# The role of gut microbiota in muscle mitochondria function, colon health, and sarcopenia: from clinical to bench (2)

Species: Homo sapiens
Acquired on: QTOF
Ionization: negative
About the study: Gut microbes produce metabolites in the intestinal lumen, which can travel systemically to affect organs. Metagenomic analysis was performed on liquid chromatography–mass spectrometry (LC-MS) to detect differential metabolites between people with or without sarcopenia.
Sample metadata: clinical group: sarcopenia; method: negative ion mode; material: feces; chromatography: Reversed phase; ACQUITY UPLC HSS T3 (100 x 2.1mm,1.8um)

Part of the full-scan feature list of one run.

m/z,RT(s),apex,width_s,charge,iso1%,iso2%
285.059,103,5.6e2,3,-,-,-
282.918,103,4.8e2,4,-,-,-
261.978,103,4.5e2,4,-,-,-
303.988,103,3.3e2,4,-,-,-
393.893,103,3.2e2,21,-,-,-
237.933,103,3.1e2,5,-,-,-
266.950,104,5.8e2,5,-,-,-
281.913,104,5.6e2,5,-,-,-
183.879,104,5.2e2,4,-,-,-
139.888,104,3.9e2,6,-,-,-
229.003,104,3.8e2,5,-,-,-
59.015,104,3.8e2,10,-,-,-
301.024,104,3.6e2,3,-,-,-
213.040,104,3.6e2,3,-,-,-
250.984,104,9.3e2,5,-,-,-
185.962,104,5.8e2,5,-,-,-
208.062,104,5.1e2,8,-,-,-
237.098,105,7.4e2,4,-,-,-
197.068,105,7.3e2,3,-,-,-
204.958,105,3.5e2,4,-,-,-
316.150,105,2.8e2,4,-,-,-
117.056,106,7.1e2,4,-,-,-
231.135,106,5.9e2,6,-,-,-
173.045,106,5.6e2,9,-,-,-
187.108,106,5.4e2,5,-,-,-
161.082,106,4.9e2,3,-,-,-
291.988,106,5.1e2,109,-,-,-
253.038,106,5.0e2,7,-,-,-
185.875,106,3.1e2,5,-,-,-
239.056,107,3.6e2,3,-,-,-
176.058,107,5.0e2,2,-,-,-
222.030,108,6.0e2,3,-,-,-
171.030,108,5.5e2,5,-,-,-
246.075,108,5.4e2,4,-,-,-
198.076,108,4.3e2,9,-,-,-
346.161,108,3.0e2,2,-,-,-
310.115,108,2.9e2,2,-,-,-
249.049,108,6.8e2,3,-,-,-
284.021,108,6.7e2,3,-,-,-
103.055,108,6.6e2,3,-,-,-
326.910,108,3.7e2,3,-,-,-
279.019,108,3.7e2,3,-,-,-
254.975,109,5.3e2,3,-,-,-
480.028,109,4.2e2,2,-,-,-
324.913,109,4.0e2,2,-,-,-
325.035,109,3.5e2,3,-,-,-
202.072,109,5.6e2,8,-,-,-
330.166,109,4.4e2,3,-,-,-
258.146,110,3.7e2,4,-,-,-
358.134,110,3.2e2,3,-,-,-
227.093,110,4.8e2,4,-,-,-
124.891,110,3.4e2,31,-,-,-
331.115,111,5.8e2,5,-,-,-
159.066,111,5.7e2,10,-,-,-
420.003,111,3.3e2,2,-,-,-
175.061,111,8.0e2,8,-,-,-
181.098,112,5.4e2,5,-,-,-
401.924,112,8.8e2,3,-,-,-
403.921,112,8.0e2,3,-,-,-
279.056,112,5.6e2,3,-,-,-
215.055,112,4.7e2,19,-,-,-
213.041,112,3.0e2,7,-,-,-
385.930,112,2.9e2,3,-,-,-
231.049,112,2.6e2,3,-,-,-
365.947,113,1.0e3,4,-,-,-
304.079,113,9.3e2,4,-,-,-
117.056,113,7.7e2,5,-,-,-
301.103,113,6.8e2,4,-,-,-
367.944,113,6.8e2,3,-,-,-
108.045,113,5.1e2,6,-,-,-
187.061,113,3.6e2,16,-,-,-
318.167,113,3.5e2,2,-,-,-
158.847,113,3.0e2,3,-,-,-
152.035,113,7.0e2,5,-,-,-
316.151,113,3.6e2,2,-,-,-
302.172,113,3.4e2,2,-,-,-
94.031,113,2.6e2,5,-,-,-
372.129,114,2.9e2,3,-,-,-
240.051,114,1.0e3,6,-,-,-
124.041,114,5.2e2,7,-,-,-
201.124,114,3.7e2,3,-,-,-
214.072,114,3.4e2,4,-,-,-
220.062,115,4.3e2,4,-,-,-
173.045,115,1.0e3,5,-,-,-
116.929,116,4.1e2,6,-,-,-
130.943,116,4.0e2,61,-,-,-
253.130,116,3.7e2,2,-,-,-
288.155,116,6.0e2,4,-,-,-
161.082,116,4.8e2,7,-,-,-
245.896,116,2.9e2,9,-,-,-
358.976,117,3.7e2,6,-,-,-
212.056,117,3.5e2,3,-,-,-
229.082,117,9.2e2,4,-,-,-
190.051,117,5.1e2,11,-,-,-
90.986,117,4.2e2,4,-,-,-
243.897,118,5.7e2,32,-,-,-
223.848,118,5.4e2,4,-,-,-
184.884,118,4.3e2,15,-,-,-
115.040,118,1.0e3,8,-,-,-
236.056,118,7.0e2,9,-,-,-
